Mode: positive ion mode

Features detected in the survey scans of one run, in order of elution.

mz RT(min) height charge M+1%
456.460 17.15 7.3e1 - -
605.581 17.16 1.7e2 - -
585.491 17.16 1.6e2 - -
703.550 17.16 1.1e2 - -
732.534 17.16 1.1e2 - -
714.683 17.16 9.7e1 - -
645.610 17.17 1.2e2 - -
616.468 17.17 1.2e2 - -
469.444 17.17 1.1e2 - -
596.502 17.17 1.1e2 - -
617.484 17.17 1.1e2 - -
624.535 17.17 1.0e2 - -
600.459 17.17 8.3e1 - -
557.468 17.18 1.8e2 - -
487.396 17.18 1.6e2 - -
688.554 17.18 1.5e2 - -
689.551 17.18 1.3e2 - -
724.649 17.18 8.7e1 - -
681.504 17.18 8.5e1 - -
525.421 17.18 8.0e1 - -
708.738 17.18 6.2e1 - -
499.502 17.18 5.6e1 - -
680.487 17.18 1.3e2 - -
597.512 17.18 1.2e2 - -
669.578 17.18 1.2e2 - -
408.361 17.18 1.1e2 - -
366.323 17.18 1.1e2 - -
406.334 17.18 6.9e1 - -
617.573 17.19 1.5e2 - -
704.685 17.19 1.4e2 - -
462.407 17.19 1.3e2 - -
540.449 17.19 1.1e2 - -
685.439 17.19 8.4e1 - -
736.547 17.19 8.0e1 - -
761.586 17.19 6.2e1 - -
491.435 17.20 1.7e2 - -
635.627 17.20 1.6e2 - -
674.657 17.20 1.6e2 - -
671.589 17.20 1.4e2 - -
754.659 17.20 8.6e1 - -
